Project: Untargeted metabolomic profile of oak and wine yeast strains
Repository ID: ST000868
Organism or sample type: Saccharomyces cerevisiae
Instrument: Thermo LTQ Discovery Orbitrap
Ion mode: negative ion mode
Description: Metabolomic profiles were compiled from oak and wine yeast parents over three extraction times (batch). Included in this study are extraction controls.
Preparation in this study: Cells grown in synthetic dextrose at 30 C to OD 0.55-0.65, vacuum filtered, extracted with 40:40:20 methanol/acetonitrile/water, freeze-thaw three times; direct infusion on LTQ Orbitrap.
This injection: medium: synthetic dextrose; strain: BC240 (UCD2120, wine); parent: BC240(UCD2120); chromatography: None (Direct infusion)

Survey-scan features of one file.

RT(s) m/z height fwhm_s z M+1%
3 164.109 8.2e4 3 - -
3 164.117 7.6e4 4 - -
4 164.087 9.1e4 3 - -
4 163.998 7.0e4 8 - -
4 72.873 4.5e4 7 - -
5 367.107 7.5e5 2 1 9
5 655.755 2.3e5 2 - -
5 360.972 1.8e5 3 - -
5 366.110 1.5e5 2 - -
5 118.943 1.4e5 6 - -
5 173.105 1.4e5 2 - -
5 299.007 9.7e4 7 - -
5 325.126 7.5e4 2 - -
5 72.869 5.7e4 6 - -
5 153.018 5.4e4 2 - -
5 287.979 5.1e4 2 - -
5 72.878 4.9e4 5 - -
5 238.985 4.9e4 6 - -
5 294.994 4.5e4 3 - -
5 72.871 4.5e4 4 - -
5 247.064 3.3e4 3 - -
6 96.961 7.6e6 1 - -
6 655.911 2.2e5 4 - -
6 326.570 1.9e5 2 - -
6 178.964 1.8e5 8 - -
6 383.115 1.0e5 12 - -
6 174.948 7.9e4 9 - -
6 677.499 7.9e4 11 - -
6 335.080 7.3e4 2 - -
6 655.672 6.6e4 2 - -
6 571.291 5.9e4 10 - -
6 426.027 5.9e4 7 - -
6 458.940 4.4e4 4 - -
6 265.022 3.8e4 2 - -
6 72.861 2.8e4 4 - -
6 99.046 2.7e4 4 - -
6 79.958 1.4e6 2 - -
6 656.437 3.3e5 3 - -
6 393.086 3.2e5 10 - -
6 259.023 3.0e5 10 - -
6 216.920 2.1e5 10 - -
6 378.074 2.0e5 8 - -
6 326.561 1.6e5 4 - -
6 168.992 1.4e5 12 - -
6 238.892 1.0e5 4 - -
6 656.648 9.6e4 3 - -
6 363.112 8.7e4 3 - -
6 265.012 7.7e4 10 - -
6 265.996 7.6e4 10 - -
6 134.048 5.6e4 10 - -
6 190.964 5.6e4 11 - -
6 216.929 4.6e4 2 - -
6 679.340 4.3e4 2 - -
6 275.125 3.2e4 3 - -
6 321.099 3.0e4 3 - -
7 111.009 9.5e5 9 - -
7 379.070 8.4e5 9 1 13
7 338.990 4.0e5 8 - -
7 656.183 3.7e5 7 - -
7 655.859 2.3e5 5 - -
7 285.010 1.5e5 8 - -
7 129.020 9.1e4 10 - -
7 163.978 8.9e4 5 - -
7 174.938 8.8e4 8 - -
7 289.034 7.7e4 11 - -
7 156.927 5.9e4 6 - -
7 72.875 5.5e4 7 - -
7 340.204 4.9e4 8 - -
7 176.937 3.7e4 8 - -
7 326.537 2.0e5 4 - -
7 655.791 1.9e5 6 - -
7 656.511 1.4e5 4 - -
7 164.068 1.2e5 3 - -
7 276.112 1.1e5 7 - -
7 272.090 1.1e5 11 - -
7 163.970 8.4e4 6 - -
7 184.986 6.8e4 8 - -
7 656.736 5.9e4 4 - -
7 369.041 5.4e4 6 - -
7 87.609 2.3e4 3 - -
7 72.839 2.1e4 3 - -
8 655.963 4.9e5 3 - -
8 138.981 7.1e4 9 - -
8 276.614 6.6e4 8 - -
8 163.933 5.6e4 4 - -
8 266.152 5.6e4 10 - -
8 163.945 4.5e4 4 - -
8 195.928 4.2e4 4 - -
8 163.907 4.1e4 5 - -
8 163.889 3.4e4 4 - -
8 565.049 3.3e4 3 - -
8 115.077 3.0e4 5 - -
8 439.274 2.5e4 4 - -
8 655.889 2.7e5 6 - -
8 404.045 2.5e5 8 - -
8 336.860 1.2e5 7 - -
8 164.039 9.5e4 12 - -
8 374.817 5.8e4 8 - -
8 91.041 5.3e4 11 - -
8 269.213 5.0e4 9 - -
8 315.255 3.2e4 3 - -
8 160.008 3.1e4 5 - -
9 96.961 1.5e7 4 - -
9 655.705 2.0e5 6 - -
9 656.004 1.9e5 3 3 192
9 488.757 9.7e4 4 - -
9 164.006 8.7e4 7 - -
9 314.878 6.8e4 5 - -
9 72.882 6.0e4 11 - -
9 163.950 5.2e4 5 - -
9 346.057 3.8e4 7 - -
9 163.923 3.5e4 5 - -
9 79.958 2.3e6 6 - -
9 216.910 2.1e6 7 - -
9 98.956 7.8e5 7 - -
9 78.960 5.0e5 10 - -
9 656.559 3.1e5 1 - -
9 271.229 1.9e5 8 1 23
9 297.154 1.8e5 10 - -
9 656.775 1.5e5 4 - -
9 97.960 1.0e5 8 - -
9 330.852 1.0e5 4 - -
9 297.244 9.0e4 6 - -
9 164.144 7.6e4 4 - -
9 223.029 7.5e4 12 - -
9 472.783 5.2e4 4 - -
9 164.187 5.1e4 2 - -
9 354.831 4.9e4 2 - -
10 194.928 3.4e6 5 - -
10 255.234 2.1e6 9 1 15
10 227.202 2.0e6 7 1 13
10 281.249 6.8e5 8 1 17
10 325.185 5.7e5 10 1 18
10 253.218 4.7e5 8 1 18
10 656.234 4.1e5 4 - -
10 265.149 3.8e5 10 - -
10 299.260 2.9e5 8 1 21
10 196.924 2.7e5 4 - -
10 352.834 2.7e5 6 - -
10 339.201 2.5e5 9 - -
10 218.906 1.6e5 7 - -
10 171.140 1.5e5 8 - -
10 59.014 1.1e5 14 - -
10 98.965 1.0e5 7 - -
10 81.954 8.8e4 6 - -
10 130.088 8.2e4 10 - -
10 266.959 7.7e4 8 - -
10 72.941 6.4e4 5 - -
10 132.997 5.4e4 6 - -
10 495.044 5.4e4 10 - -
10 72.952 4.3e4 11 - -
10 313.239 4.3e4 7 - -
10 282.954 4.1e4 5 - -
10 244.014 3.8e4 6 - -
10 275.018 3.4e4 6 - -
10 450.800 3.3e4 3 - -
10 96.961 1.6e7 4 - -
10 311.170 5.7e5 9 1 19
10 656.257 2.9e5 3 - -
10 101.025 2.6e5 14 - -
10 368.808 2.3e5 5 - -
10 71.014 1.8e5 15 - -
10 655.676 1.6e5 7 - -
10 234.879 1.4e5 6 - -
10 143.047 1.1e5 11 - -
10 321.175 8.5e4 11 - -
10 118.981 7.3e4 11 - -
10 164.065 6.7e4 4 - -
10 72.865 5.4e4 10 - -
10 504.731 5.3e4 4 - -
10 241.013 5.1e4 10 - -
10 101.073 4.5e4 8 - -
10 394.947 4.3e4 8 - -
10 72.860 4.3e4 6 - -
10 116.072 4.0e4 8 - -
10 72.862 4.0e4 4 - -
10 117.037 3.8e4 10 - -
11 232.884 2.5e6 7 - -
11 656.521 4.4e5 3 - -
11 656.376 3.1e5 4 - -
11 199.171 1.3e5 7 - -
11 164.109 8.1e4 3 - -
11 164.128 8.1e4 3 - -
11 224.948 7.5e4 11 - -
11 164.140 5.2e4 10 - -
11 356.991 5.1e4 7 - -
11 95.015 4.9e4 10 - -
11 297.048 4.8e4 3 - -
11 370.805 4.6e4 4 - -
11 114.057 4.6e4 7 - -
11 194.938 8.9e5 7 - -
11 656.129 3.9e5 3 - -
11 314.980 1.2e5 10 - -
11 191.020 1.0e5 9 - -
11 171.007 7.3e4 9 - -
11 254.959 6.8e4 10 - -
11 196.933 5.6e4 5 - -
11 163.940 5.4e4 5 - -
11 679.282 5.3e4 6 - -
11 485.712 5.0e4 5 - -
11 699.423 4.3e4 2 - -
11 218.914 3.7e4 6 - -
11 278.028 2.6e4 3 - -
12 326.554 2.2e5 3 - -
12 272.057 1.7e5 4 - -
12 450.904 1.1e5 10 - -
12 164.000 1.1e5 5 - -
12 234.883 1.0e5 7 - -
12 434.930 9.5e4 10 - -
12 108.997 8.1e4 9 - -
12 281.970 7.3e4 6 - -
12 195.865 5.7e4 5 - -
12 81.637 2.9e4 5 - -
12 656.059 4.4e5 5 - -
12 128.036 3.1e5 12 - -
12 254.866 2.0e5 11 - -
12 270.840 1.9e5 8 - -
12 655.713 1.3e5 5 - -
12 390.790 1.1e5 6 - -
12 72.893 9.6e4 4 - -
12 229.013 8.2e4 10 - -
12 392.090 7.8e4 9 - -
12 173.010 7.7e4 9 - -
12 406.764 6.4e4 5 - -
12 655.497 6.1e4 3 - -
12 567.120 4.7e4 6 - -
12 394.089 4.0e4 9 - -
12 95.953 3.4e4 8 - -
12 99.057 2.5e4 5 - -
12 306.077 5.1e5 11 - -
12 125.025 1.9e5 10 - -
12 376.946 1.3e5 9 - -
12 187.026 9.8e4 4 - -
12 335.080 8.4e4 5 - -
12 154.999 8.1e4 5 - -
12 206.938 7.5e4 10 - -
12 775.467 7.0e4 8 - -
12 280.986 6.4e4 8 - -
12 72.957 6.0e4 4 - -
12 72.965 4.4e4 7 - -
12 72.964 4.4e4 7 - -
12 72.954 4.3e4 7 - -
12 321.211 4.3e4 8 - -
12 164.126 4.1e4 9 - -
12 145.015 4.1e4 10 - -
12 205.036 4.0e4 8 - -
12 233.884 3.2e4 6 - -
12 428.747 3.1e4 4 - -
13 277.024 4.8e5 5 - -
13 85.030 1.5e5 11 - -
13 72.898 5.3e4 10 - -
13 309.176 3.9e4 7 - -
13 96.961 6.4e6 2 - -
13 102.057 4.1e5 12 - -
13 655.984 3.5e5 2 - -
13 277.034 3.0e5 5 - -
13 132.031 2.5e5 5 - -
13 134.917 1.9e5 11 - -
13 321.064 1.6e5 4 - -
13 163.996 9.7e4 3 - -
13 319.926 9.7e4 6 - -
13 344.033 8.8e4 7 - -
13 115.041 8.3e4 13 - -
13 205.053 7.8e4 5 - -
13 88.041 7.7e4 10 - -
13 164.081 5.9e4 2 - -
13 375.092 4.4e4 2 - -
13 294.183 4.4e4 8 - -
13 439.274 3.5e4 5 - -
13 238.985 3.1e4 6 - -
13 169.987 2.9e4 6 - -
14 655.931 4.6e5 3 - -
14 154.063 1.4e5 6 - -
14 326.110 1.0e5 3 - -
14 292.822 9.3e4 7 - -
14 555.157 9.1e4 2 - -
14 72.883 7.5e4 4 - -
14 118.052 6.3e4 11 - -
14 308.796 6.0e4 4 - -
14 244.894 5.7e4 8 - -
14 357.882 3.8e4 2 - -
14 163.962 3.8e4 5 - -
14 320.068 3.2e4 3 - -
14 146.047 1.4e6 6 1 5
14 656.509 3.2e5 5 - -
14 656.633 2.9e5 3 - -
14 656.474 2.4e5 2 - -
14 164.143 8.2e4 4 - -
14 72.955 6.6e4 3 - -
14 194.947 6.6e4 6 - -
14 318.942 4.4e4 5 - -
14 217.013 3.4e4 5 - -
15 367.106 3.0e6 4 1 12
15 145.063 1.5e6 8 1 5
15 366.110 6.5e5 3 - -
15 113.025 3.6e5 13 - -
15 247.064 3.1e5 4 - -
15 307.085 2.6e5 4 - -
15 325.126 2.6e5 5 1 16
15 326.541 2.2e5 14 - -
15 187.043 1.4e5 4 - -
15 127.052 1.3e5 13 - -
15 143.036 1.1e5 15 - -
15 87.009 1.0e5 12 - -
15 277.074 9.9e4 3 - -
15 246.068 9.2e4 2 - -
15 276.848 9.1e4 6 - -
15 303.952 8.5e4 5 - -
15 164.113 7.2e4 11 - -
15 306.089 7.1e4 3 - -
15 354.153 6.3e4 5 - -
15 157.032 6.1e4 6 - -
15 302.968 6.1e4 6 - -
15 341.908 6.0e4 7 - -
15 699.427 4.8e4 3 - -
15 390.800 4.3e4 5 - -
15 173.094 4.2e4 4 - -
15 153.018 3.8e4 6 - -
15 128.960 3.7e4 4 - -
15 570.759 3.2e4 3 - -
15 184.002 2.8e5 8 - -
15 174.089 2.1e5 8 - -
15 164.075 8.8e4 10 - -
15 72.961 5.5e4 4 - -
15 336.962 5.4e4 6 - -
15 281.980 3.5e4 3 - -
16 359.121 2.5e5 6 1 13
16 164.101 9.5e4 5 - -
16 164.067 8.4e4 4 - -
16 164.122 7.9e4 7 - -
16 72.925 7.2e4 6 - -
16 72.938 5.7e4 6 - -
16 280.995 4.3e4 6 - -
16 72.945 3.9e4 11 - -
16 179.057 5.8e5 7 - -
16 131.083 4.0e5 17 - -
16 164.050 1.2e5 3 - -
16 119.036 1.1e5 7 - -
16 167.044 7.6e4 8 - -
16 228.920 6.4e4 7 - -
16 283.031 5.4e4 9 - -
16 72.935 5.2e4 6 - -
16 174.078 4.3e4 9 - -
16 318.951 2.9e4 3 - -
17 89.025 3.0e5 12 - -
17 164.044 1.2e5 6 - -
17 164.095 1.0e5 6 - -
17 183.018 9.4e4 10 - -
17 156.992 6.1e4 7 - -
17 216.125 5.9e4 7 - -
17 352.936 4.8e4 5 - -
17 104.036 4.8e4 6 - -
17 353.169 4.0e4 5 - -
17 655.899 4.8e5 2 - -
17 655.803 4.5e5 2 3 127
17 655.953 2.4e5 1 - -
17 161.046 1.3e5 8 - -
17 655.838 1.3e5 6 - -
17 163.974 1.2e5 5 - -
17 655.619 1.0e5 5 - -
17 163.992 9.8e4 7 - -
17 72.873 6.1e4 6 - -
18 164.054 9.7e4 6 - -
18 281.109 9.0e4 7 - -
18 164.078 7.8e4 10 - -
18 164.105 6.9e4 7 - -
18 141.018 4.9e4 10 - -
18 172.099 3.3e4 5 - -
18 216.956 5.8e4 5 - -
18 309.028 5.3e4 7 - -
18 304.957 4.6e4 7 - -
18 699.410 3.9e4 2 - -
18 252.886 3.5e4 5 - -
18 326.509 3.5e4 3 - -
18 180.060 3.4e4 8 - -
18 190.883 2.9e4 4 - -
19 656.586 3.8e5 2 - -
19 656.492 3.5e5 2 - -
19 256.855 6.6e4 8 - -
19 240.881 4.5e4 6 - -
19 304.849 4.4e4 5 - -
19 174.909 2.9e4 6 - -
19 656.186 4.6e5 4 - -
19 164.090 1.2e5 9 - -
19 655.811 1.1e5 7 - -
19 655.682 1.1e5 3 - -
19 164.058 9.2e4 8 - -
19 268.860 4.6e4 10 - -
19 305.941 4.4e4 5 - -
19 158.971 3.9e4 7 - -
19 346.839 3.0e4 5 - -
20 164.036 1.0e5 6 - -
20 164.039 9.4e4 3 - -
20 72.929 8.0e4 4 - -
20 72.897 6.5e4 7 - -
20 655.882 2.3e5 2 - -
20 164.031 1.2e5 3 - -
20 72.895 7.3e4 5 - -
20 163.961 6.1e4 4 - -
20 72.875 5.1e4 4 - -
